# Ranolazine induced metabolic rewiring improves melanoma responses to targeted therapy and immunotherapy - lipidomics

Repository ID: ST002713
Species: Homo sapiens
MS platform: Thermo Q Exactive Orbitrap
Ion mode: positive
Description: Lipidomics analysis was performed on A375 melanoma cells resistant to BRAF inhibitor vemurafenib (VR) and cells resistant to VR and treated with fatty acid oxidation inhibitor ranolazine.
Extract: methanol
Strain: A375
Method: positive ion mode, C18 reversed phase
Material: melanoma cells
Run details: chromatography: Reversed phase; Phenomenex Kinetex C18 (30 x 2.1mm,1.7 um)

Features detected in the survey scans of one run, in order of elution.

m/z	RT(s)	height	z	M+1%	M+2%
437.251	136	5.1e4	-	-	-
307.190	136	5.0e4	-	-	-
287.148	136	4.3e4	-	-	-
473.324	137	1.4e5	-	-	-
729.468	137	1.0e5	-	-	-
336.202	137	8.6e4	-	-	-
269.138	137	7.5e4	-	-	-
355.174	137	6.8e4	-	-	-
565.334	137	6.8e4	-	-	-
611.536	137	5.9e4	-	-	-
227.164	137	5.8e4	-	-	-
260.149	137	5.7e4	-	-	-
131.118	137	5.0e4	-	-	-
359.168	137	4.6e4	-	-	-
422.327	138	3.2e5	-	-	-
190.050	138	2.7e5	-	-	-
1378.784	138	2.5e5	1	62	-
450.358	138	1.8e5	-	-	-
251.128	138	1.8e5	-	-	-
509.308	138	1.1e5	-	-	-
517.314	138	1.0e5	-	-	-
537.339	138	9.8e4	-	-	-
457.120	138	9.0e4	-	-	-
181.086	138	8.7e4	-	-	-
495.329	138	8.6e4	-	-	-
341.196	138	8.5e4	-	-	-
283.154	138	8.3e4	-	-	-
489.318	138	7.6e4	-	-	-
374.217	138	7.4e4	-	-	-
511.323	138	7.3e4	-	-	-
348.202	138	7.1e4	-	-	-
525.302	138	6.4e4	-	-	-
135.081	138	6.3e4	-	-	-
299.149	138	6.1e4	-	-	-
507.329	138	6.0e4	-	-	-
139.095	138	5.9e4	-	-	-
213.185	138	5.5e4	-	-	-
625.553	138	5.5e4	-	-	-
171.138	138	5.4e4	-	-	-
201.112	138	5.3e4	-	-	-
169.122	138	5.1e4	-	-	-
235.169	138	5.0e4	-	-	-
555.474	138	5.0e4	-	-	-
213.160	138	4.9e4	-	-	-
360.238	138	4.8e4	-	-	-
383.243	138	4.5e4	-	-	-
332.332	138	4.4e4	-	-	-
388.342	139	3.3e5	-	-	-
722.534	139	2.4e5	1	46	-
447.271	139	1.6e5	-	-	-
491.297	139	1.6e5	-	-	-
581.526	139	1.4e5	1	44	-
475.302	139	1.4e5	-	-	-
433.255	139	1.4e5	-	-	-
475.131	139	1.3e5	-	-	-
473.286	139	1.2e5	-	-	-
549.339	139	1.0e5	-	-	-
362.217	139	9.9e4	-	-	-
359.205	139	9.3e4	-	-	-
147.065	139	9.1e4	-	-	-
185.117	139	9.0e4	-	-	-
431.276	139	8.6e4	-	-	-
521.308	139	8.6e4	-	-	-
553.334	139	8.4e4	-	-	-
241.180	139	8.2e4	-	-	-
392.228	139	7.2e4	-	-	-
563.319	139	6.8e4	-	-	-
519.294	139	6.5e4	-	-	-
237.185	139	6.4e4	-	-	-
253.180	139	6.2e4	-	-	-
390.213	139	6.2e4	-	-	-
517.349	139	5.6e4	-	-	-
255.123	139	5.0e4	-	-	-
535.360	139	4.9e4	-	-	-
219.138	139	4.8e4	-	-	-
405.224	139	4.7e4	-	-	-
365.195	139	4.2e4	-	-	-
429.369	141	2.0e5	-	-	-
368.426	141	1.6e5	-	-	-
301.238	141	1.4e5	-	-	-
479.297	141	1.3e5	-	-	-
458.420	141	1.3e5	-	-	-
403.244	141	1.3e5	-	-	-
451.266	141	1.2e5	-	-	-
493.313	141	1.2e5	-	-	-
423.271	141	1.1e5	-	-	-
485.272	141	8.1e4	-	-	-
419.276	141	6.9e4	-	-	-
369.189	141	6.7e4	-	-	-
505.276	141	6.4e4	-	-	-
197.154	141	5.8e4	-	-	-
309.206	141	5.4e4	-	-	-
471.271	141	4.3e4	-	-	-
702.214	142	3.0e5	1	57	-
385.295	142	2.1e5	-	-	-
399.347	142	1.3e5	-	-	-
533.309	142	9.7e4	-	-	-
421.329	142	9.5e4	-	-	-
762.566	142	8.5e4	-	-	-
561.340	142	7.6e4	-	-	-
401.229	142	4.1e4	-	-	-
826.545	143	1.8e5	-	-	-
505.313	143	1.1e5	-	-	-
519.328	143	1.0e5	-	-	-
311.259	143	7.4e4	-	-	-
187.144	143	6.3e4	-	-	-
545.345	143	6.1e4	-	-	-
808.512	145	2.8e5	1	77	-
385.274	145	2.2e5	-	-	-
857.515	145	2.0e5	-	-	-
748.549	145	1.8e5	1	47	-
623.504	145	1.7e5	-	-	-
437.436	145	1.6e5	-	-	-
900.561	145	1.6e5	1	49	-
321.315	145	1.3e5	-	-	-
139.123	145	7.5e4	-	-	-
495.489	145	5.6e4	-	-	-
835.533	146	3.3e5	-	-	-
926.575	146	1.7e5	-	-	-
649.520	146	1.4e5	-	-	-
337.274	146	7.6e4	-	-	-
132.133	146	4.6e4	-	-	-
379.244	146	4.2e4	-	-	-
834.528	147	2.7e5	-	-	-
1384.833	147	1.6e5	-	-	-
523.471	147	1.6e5	-	-	-
774.565	147	1.1e5	-	-	-
883.532	147	8.6e4	-	-	-
748.513	148	3.0e5	-	-	-
419.316	148	3.0e5	1	27	-
664.491	148	2.8e5	-	-	-
549.150	148	2.3e5	1	43	-
563.503	148	1.7e5	-	-	-
223.064	148	1.5e5	-	-	-
669.448	148	1.5e5	-	-	-
861.546	148	1.4e5	1	60	-
636.497	148	9.9e4	-	-	-
501.356	148	8.0e4	-	-	-
734.533	148	7.9e4	-	-	-
418.279	148	4.3e4	-	-	-
344.243	148	3.9e4	-	-	-
589.519	150	2.9e5	1	49	-
613.519	150	2.4e5	-	-	-
736.511	150	2.3e5	-	-	-
774.529	150	2.1e5	-	-	-
623.572	150	9.3e4	-	-	-
415.244	150	7.4e4	-	-	-
132.143	150	5.6e4	-	-	-
595.381	150	5.2e4	-	-	-
402.285	150	5.0e4	-	-	-
784.511	151	3.1e5	1	39	-
859.532	151	3.1e5	1	45	-
750.567	151	2.7e5	1	38	-
690.507	151	2.1e5	1	44	-
443.276	151	6.7e4	-	-	-
702.509	152	2.5e5	-	-	-
777.583	152	2.4e5	-	-	-
433.331	152	1.1e5	-	-	-
413.326	152	1.0e5	-	-	-
795.620	152	9.6e4	-	-	-
239.149	152	6.1e4	-	-	-
698.500	153	3.4e5	1	50	-
519.368	153	2.0e5	-	-	-
726.532	153	1.7e5	-	-	-
663.366	153	1.7e5	-	-	-
647.393	153	1.6e5	-	-	-
615.536	153	1.3e5	-	-	-
221.117	153	5.3e4	-	-	-
477.370	153	5.3e4	-	-	-
913.579	155	2.4e5	-	-	-
868.590	155	1.5e5	-	-	-
726.505	155	1.3e5	-	-	-
535.324	155	1.0e5	-	-	-
405.260	155	8.6e4	-	-	-
591.351	155	8.0e4	-	-	-
147.157	155	8.0e4	-	-	-
228.160	155	5.1e4	-	-	-
515.299	155	4.8e4	-	-	-
222.149	155	4.6e4	-	-	-
281.175	155	4.6e4	-	-	-
429.373	156	3.4e5	-	-	-
617.550	156	1.8e5	-	-	-
894.606	156	1.1e5	-	-	-
537.537	156	1.0e5	-	-	-
533.344	156	9.7e4	-	-	-
641.552	156	7.5e4	-	-	-
503.333	156	7.4e4	-	-	-
429.260	156	6.8e4	-	-	-
373.233	156	6.6e4	-	-	-
515.334	156	6.6e4	-	-	-
589.370	156	6.3e4	-	-	-
348.202	156	6.1e4	-	-	-
461.286	157	1.4e5	-	-	-
847.654	157	1.2e5	-	-	-
479.483	157	1.2e5	-	-	-
487.302	157	7.2e4	-	-	-
534.453	157	7.0e4	-	-	-
501.318	157	6.9e4	-	-	-
390.213	157	4.6e4	-	-	-
932.621	159	3.0e5	1	64	-
